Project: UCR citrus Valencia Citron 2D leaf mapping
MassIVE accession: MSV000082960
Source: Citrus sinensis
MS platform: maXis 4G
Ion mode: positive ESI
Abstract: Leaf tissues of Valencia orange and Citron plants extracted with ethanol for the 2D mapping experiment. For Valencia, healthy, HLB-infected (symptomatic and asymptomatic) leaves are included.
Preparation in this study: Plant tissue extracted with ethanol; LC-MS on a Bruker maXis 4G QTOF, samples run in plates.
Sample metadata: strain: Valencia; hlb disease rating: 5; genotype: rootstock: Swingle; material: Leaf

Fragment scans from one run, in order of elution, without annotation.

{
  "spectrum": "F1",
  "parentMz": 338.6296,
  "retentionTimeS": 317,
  "productMz": [81.032, 98.974, 116.984, 134.996, 135.080, 140.003, 153.008, 158.012, 176.022, 216.110, 234.089, 243.096, 252.099, 264.099, 273.107, 282.112, 313.068, 337.100],
  "intensity": [319, 544, 574, 539, 407, 270, 222, 792, 711, 364, 999, 706, 531, 225, 316, 281, 342, 653]
}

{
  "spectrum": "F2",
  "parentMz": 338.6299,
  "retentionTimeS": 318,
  "productMz": [81.033, 98.974, 116.986, 134.995, 135.079, 153.003, 158.011, 176.020, 212.100, 215.103, 216.113, 225.088, 229.099, 234.090, 243.095, 252.104, 273.108, 337.107],
  "intensity": [522, 540, 777, 669, 613, 290, 697, 831, 274, 391, 500, 295, 384, 936, 552, 386, 276, 999]
}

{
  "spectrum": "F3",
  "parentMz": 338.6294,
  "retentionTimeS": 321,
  "productMz": [98.978, 114.138, 116.983, 133.103, 134.995, 145.062, 153.005, 204.077, 213.065, 215.102, 221.128, 238.108, 243.092, 251.142, 285.112, 285.955, 314.928, 337.101],
  "intensity": [196, 143, 161, 143, 170, 241, 161, 156, 210, 232, 165, 205, 147, 201, 161, 134, 170, 999]
}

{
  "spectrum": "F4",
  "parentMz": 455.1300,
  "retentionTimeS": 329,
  "productMz": [214.092, 258.909, 260.103, 279.879, 290.874, 334.895, 377.202, 387.271, 388.881, 389.867, 389.900, 398.349, 403.845, 425.085, 426.085, 427.091, 440.108, 455.134],
  "intensity": [41, 43, 52, 40, 43, 43, 46, 40, 60, 53, 41, 55, 50, 292, 77, 43, 165, 999]
}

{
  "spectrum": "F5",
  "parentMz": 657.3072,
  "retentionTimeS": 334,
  "productMz": [180.088, 227.058, 227.086, 245.137, 267.124, 354.092, 363.947, 413.175, 414.184, 444.741, 453.206, 558.370, 581.131, 586.210, 599.147, 630.991, 655.586, 657.305],
  "intensity": [31, 38, 73, 66, 56, 31, 29, 150, 38, 28, 43, 25, 32, 25, 26, 38, 31, 999]
}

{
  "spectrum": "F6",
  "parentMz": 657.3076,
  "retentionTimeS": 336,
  "productMz": [107.043, 187.095, 227.089, 267.123, 337.107, 398.852, 413.177, 414.181, 453.212, 453.799, 454.194, 454.402, 485.129, 487.395, 538.493, 583.843, 640.980, 657.307],
  "intensity": [27, 45, 61, 53, 21, 25, 213, 36, 51, 21, 27, 21, 21, 24, 21, 20, 22, 999]
}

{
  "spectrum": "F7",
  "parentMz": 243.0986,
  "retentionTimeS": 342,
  "productMz": [115.060, 147.107, 153.011, 156.987, 169.064, 175.039, 185.057, 189.055, 189.932, 192.954, 203.069, 211.059, 214.065, 219.080, 226.181, 227.043, 231.874, 243.102],
  "intensity": [144, 113, 105, 96, 126, 122, 92, 166, 96, 131, 92, 92, 126, 83, 100, 109, 126, 999]
}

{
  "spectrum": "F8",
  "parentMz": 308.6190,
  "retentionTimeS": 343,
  "productMz": [162.995, 182.056, 190.047, 212.094, 213.079, 220.094, 228.090, 229.094, 234.092, 239.055, 240.088, 243.057, 243.097, 252.095, 256.084, 265.090, 274.095, 276.072],
  "intensity": [159, 189, 238, 189, 197, 231, 197, 348, 999, 166, 201, 204, 991, 276, 420, 333, 605, 208]
}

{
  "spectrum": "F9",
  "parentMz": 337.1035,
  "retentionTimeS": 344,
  "productMz": [170.961, 204.758, 206.983, 213.049, 213.059, 224.865, 234.061, 234.097, 242.084, 242.950, 243.097, 257.996, 265.095, 286.089, 314.925, 335.120, 335.221, 337.103],
  "intensity": [124, 79, 72, 65, 81, 67, 85, 142, 90, 74, 74, 81, 77, 67, 88, 110, 119, 999]
}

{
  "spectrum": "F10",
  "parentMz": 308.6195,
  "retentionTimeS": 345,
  "productMz": [95.052, 97.990, 169.078, 171.071, 173.041, 175.044, 183.000, 197.084, 221.105, 224.902, 225.085, 234.091, 234.293, 243.038, 243.092, 252.099, 265.098, 274.094],
  "intensity": [154, 165, 161, 154, 142, 215, 150, 177, 227, 150, 369, 999, 181, 154, 903, 776, 204, 565]
}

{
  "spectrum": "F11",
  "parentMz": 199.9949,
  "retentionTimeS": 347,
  "productMz": [84.961, 125.000, 130.081, 135.949, 155.992, 158.003, 158.970, 167.033, 168.969, 170.962, 175.973, 176.015, 176.977, 185.045, 186.050, 194.990, 197.056, 199.994],
  "intensity": [141, 91, 100, 118, 145, 109, 114, 132, 77, 95, 191, 159, 395, 281, 141, 177, 132, 999]
}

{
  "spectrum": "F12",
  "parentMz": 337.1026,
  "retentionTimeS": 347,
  "productMz": [195.092, 197.085, 208.906, 225.102, 230.873, 256.877, 289.182, 294.090, 294.138, 312.926, 312.960, 315.009, 318.852, 328.859, 329.157, 335.212, 335.241, 337.104],
  "intensity": [60, 50, 58, 92, 52, 58, 54, 50, 65, 138, 52, 75, 50, 67, 73, 77, 115, 999]
}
